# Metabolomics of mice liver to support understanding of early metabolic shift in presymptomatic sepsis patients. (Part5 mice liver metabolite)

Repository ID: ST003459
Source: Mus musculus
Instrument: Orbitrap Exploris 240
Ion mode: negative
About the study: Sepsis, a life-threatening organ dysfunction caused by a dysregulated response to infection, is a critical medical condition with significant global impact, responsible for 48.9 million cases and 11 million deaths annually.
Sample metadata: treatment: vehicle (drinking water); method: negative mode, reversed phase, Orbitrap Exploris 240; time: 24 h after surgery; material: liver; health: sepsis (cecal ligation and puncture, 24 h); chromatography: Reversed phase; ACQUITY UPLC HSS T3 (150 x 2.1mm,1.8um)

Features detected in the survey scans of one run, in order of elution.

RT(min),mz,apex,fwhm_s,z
0.05,243.890,4.8e4,9,-
0.06,349.829,9.1e4,8,-
0.09,203.886,1.0e5,10,-
0.10,201.889,1.8e5,10,-
0.11,219.863,1.1e5,8,-
0.11,197.808,5.5e4,5,-
0.11,195.811,3.5e4,6,-
0.12,161.850,1.3e5,7,-
0.12,187.874,1.2e5,8,-
0.12,169.925,1.2e5,12,-
0.12,163.847,1.1e5,8,-
0.12,129.867,1.1e5,10,-
0.12,209.834,1.0e5,7,-
0.12,213.873,6.5e4,10,-
0.13,213.915,2.1e5,12,-
0.13,133.907,1.1e5,4,-
0.13,91.912,9.7e4,12,-
0.14,98.907,1.5e5,6,-
0.14,145.881,3.5e4,7,-
0.16,123.902,1.5e5,12,-
0.17,219.952,7.1e4,12,-
0.17,306.829,6.6e4,8,-
0.17,525.808,4.3e4,8,-
0.18,152.979,2.1e5,19,-
0.18,150.983,9.9e4,24,-
0.18,498.785,6.6e4,52,1
0.18,147.942,4.3e4,14,-
0.18,646.687,3.7e4,8,-
0.19,143.935,1.8e5,58,-
0.19,654.720,6.8e4,9,1
0.19,188.942,6.1e4,28,-
0.19,334.880,5.9e4,13,-
0.19,320.864,3.3e4,8,-
0.20,494.790,1.5e5,16,-
0.20,349.868,1.3e5,6,1
0.20,334.864,1.2e5,7,-
0.20,274.859,1.1e5,33,-
0.20,611.718,1.1e5,7,1
0.20,330.887,9.4e4,11,-
0.20,262.858,7.7e4,8,-
0.20,335.862,7.6e4,13,-
0.20,337.861,6.1e4,12,-
0.20,556.720,5.6e4,13,-
0.20,322.879,5.0e4,8,-
0.20,264.874,4.1e4,13,-
0.20,538.747,3.9e4,10,-
0.20,123.911,3.9e4,13,-
0.20,476.818,3.7e4,13,-
0.20,451.808,3.6e4,8,-
0.20,185.947,3.3e4,8,-
0.21,144.943,1.8e5,15,-
0.21,338.859,1.3e5,13,-
0.21,362.875,9.9e4,16,1
0.21,100.904,8.1e4,9,-
0.21,210.885,8.0e4,24,-
0.21,148.919,6.9e4,23,-
0.21,163.929,6.4e4,11,-
0.21,496.790,6.2e4,23,-
0.21,100.953,6.1e4,13,-
0.21,316.870,5.5e4,6,-
0.21,321.872,5.0e4,6,-
0.21,203.906,4.8e4,11,-
0.21,509.797,4.2e4,14,-
0.21,599.718,3.7e4,11,-
0.23,100.905,1.4e5,7,-
0.23,453.786,9.3e4,32,-
0.23,184.957,6.8e4,16,-
0.23,484.789,6.4e4,15,-
0.23,420.790,4.4e4,12,-
0.23,209.927,3.7e4,16,-
0.23,292.869,3.5e4,8,-
0.23,325.833,3.3e4,9,-
0.23,492.795,3.3e4,29,-
0.24,344.866,2.2e5,31,-
0.24,170.871,1.6e5,26,-
0.24,182.897,1.3e5,16,-
0.24,554.720,1.1e5,8,-
0.24,482.790,1.1e5,11,-
0.24,172.868,1.0e5,25,-
0.24,298.835,9.6e4,9,-
0.24,138.907,9.3e4,15,-
0.24,188.933,9.2e4,13,-
0.24,408.789,8.4e4,8,-
0.24,121.913,7.7e4,13,-
0.24,159.887,6.9e4,18,-
0.24,280.869,6.6e4,5,-
0.24,92.920,6.2e4,11,-
0.24,207.919,5.8e4,18,-
0.24,161.885,5.6e4,12,-
0.24,153.900,5.5e4,16,-
0.24,297.827,5.4e4,12,-
0.24,147.939,4.8e4,13,-
0.24,263.866,4.6e4,52,-
0.24,198.803,3.8e4,11,-
0.24,142.897,3.7e4,12,-
0.24,258.916,3.3e4,13,-
0.24,306.869,3.3e4,12,-
0.24,495.791,3.2e4,12,-
0.25,197.890,5.8e4,20,-
0.25,252.830,5.6e4,12,-
